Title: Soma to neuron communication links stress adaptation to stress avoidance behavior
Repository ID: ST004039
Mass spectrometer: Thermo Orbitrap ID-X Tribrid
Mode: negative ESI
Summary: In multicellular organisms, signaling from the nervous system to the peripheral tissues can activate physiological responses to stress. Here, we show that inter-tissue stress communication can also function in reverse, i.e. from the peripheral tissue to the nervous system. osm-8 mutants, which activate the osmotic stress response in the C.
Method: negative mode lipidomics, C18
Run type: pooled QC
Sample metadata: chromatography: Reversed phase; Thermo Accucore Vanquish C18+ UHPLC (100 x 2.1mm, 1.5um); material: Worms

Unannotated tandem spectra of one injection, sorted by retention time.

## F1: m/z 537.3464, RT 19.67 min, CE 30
mass/charge,height
59.0139,100.0
63.0728,27.7
78.0025,30.7
116.0198,28.4
477.3198,63.1

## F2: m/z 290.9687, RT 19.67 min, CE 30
mass/charge,height
59.0138,20.2
61.9883,100.0
127.0016,8.3
133.8279,6.2
139.8822,6.7
164.0428,6.0

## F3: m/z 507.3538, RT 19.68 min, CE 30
mass/charge,height
59.0139,100.0
61.9884,39.1
86.9696,33.4
100.9335,49.0
158.9761,48.1
250.0878,32.9
481.2845,34.8

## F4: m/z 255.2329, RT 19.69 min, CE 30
mass/charge,height
255.1231,0.7
255.1616,0.9
255.1990,5.6
255.2328,100.0
255.2869,0.6
255.3034,0.8

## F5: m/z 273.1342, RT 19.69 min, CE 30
mass/charge,height
59.0139,84.4
87.0085,77.1
99.0453,38.9
213.0779,72.3
240.8718,32.5
244.9681,27.0
273.1360,100.0

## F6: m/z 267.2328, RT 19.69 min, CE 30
mass/charge,height
55.3584,6.9
267.2328,100.0

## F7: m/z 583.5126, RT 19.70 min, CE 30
mass/charge,height
122.8373,96.6
198.4876,97.6
429.9255,89.2
562.2264,100.0

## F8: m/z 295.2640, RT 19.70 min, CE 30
mass/charge,height
84.8922,15.4
134.9786,12.5
285.8536,16.2
295.2660,100.0

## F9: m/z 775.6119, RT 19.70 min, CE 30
mass/charge,height
152.9962,24.1
303.2343,39.4
304.2361,15.2
305.2484,100.0
306.2517,50.0
307.2567,7.9
441.2404,8.4
715.5915,59.6
716.5916,11.6

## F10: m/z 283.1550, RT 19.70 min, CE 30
mass/charge,height
283.1984,0.8
283.2643,100.0

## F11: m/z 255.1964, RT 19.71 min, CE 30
mass/charge,height
173.0450,14.1
255.1991,100.0

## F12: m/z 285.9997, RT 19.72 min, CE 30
mass/charge,height
59.0138,100.0
198.9892,12.9

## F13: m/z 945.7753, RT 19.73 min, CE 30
mass/charge,height
243.2475,100.0
428.6111,95.1

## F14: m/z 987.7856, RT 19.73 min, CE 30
mass/charge,height
164.9673,76.0
455.4074,100.0
511.5540,78.5
555.7416,80.5

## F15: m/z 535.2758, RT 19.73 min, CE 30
mass/charge,height
59.0139,100.0
83.5103,65.7
109.1918,60.5
310.4835,54.7
468.2510,57.9

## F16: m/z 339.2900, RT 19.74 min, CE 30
mass/charge,height
339.2020,12.9
339.2895,100.0
339.3258,13.3
339.3349,21.5

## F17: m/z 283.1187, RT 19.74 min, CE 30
mass/charge,height
201.0259,100.0

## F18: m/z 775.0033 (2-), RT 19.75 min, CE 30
mass/charge,height
152.9968,13.6
163.0469,3.7
303.2334,25.5
304.2380,6.0
305.2484,100.0
306.2534,14.4
439.2269,5.5
441.2418,8.2
715.5897,29.6

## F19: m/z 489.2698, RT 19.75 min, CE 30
mass/charge,height
52.2205,37.7
52.2300,44.7
59.0138,100.0
89.9853,46.6
90.7477,39.3
99.9112,41.9

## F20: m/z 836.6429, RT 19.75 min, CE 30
mass/charge,height
100.9258,83.9
100.9339,100.0
158.9748,98.5
455.0820,78.5

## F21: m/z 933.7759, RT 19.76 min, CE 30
mass/charge,height
193.5483,95.3
288.6664,100.0
294.5032,95.3
487.4386,88.9
499.2670,91.1
517.3667,97.4

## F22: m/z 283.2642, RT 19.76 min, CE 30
mass/charge,height
283.1978,1.0
283.2642,100.0
283.3298,0.6
283.3465,0.7

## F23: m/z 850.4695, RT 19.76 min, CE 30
mass/charge,height
101.1708,91.6
101.8610,91.7
287.0027,100.0

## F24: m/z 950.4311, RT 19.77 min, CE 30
mass/charge,height
99.9260,2.5
100.9336,100.0
101.9339,3.2
115.9204,2.3
158.9755,45.2
159.9759,2.1
283.2652,8.5
531.3973,2.1

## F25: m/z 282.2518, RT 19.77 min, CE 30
mass/charge,height
55.2260,6.2
99.3469,6.2
100.8042,6.0
138.6377,6.2
201.0260,6.1
211.8732,5.6
282.2515,100.0

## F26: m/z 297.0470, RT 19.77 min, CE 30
mass/charge,height
191.0600,20.1
297.0495,100.0

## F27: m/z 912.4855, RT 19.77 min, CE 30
mass/charge,height
121.0294,100.0
122.0332,2.8

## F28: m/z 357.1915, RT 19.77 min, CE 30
mass/charge,height
59.0140,100.0
85.0298,44.4
87.0085,43.0
142.8755,51.8
167.9061,40.9
357.1890,53.5

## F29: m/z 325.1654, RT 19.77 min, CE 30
mass/charge,height
237.9647,58.7
278.2086,52.0
325.1678,100.0

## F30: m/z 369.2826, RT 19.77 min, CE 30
mass/charge,height
83.8889,12.1
99.0089,27.2
143.9678,10.7
369.2838,100.0
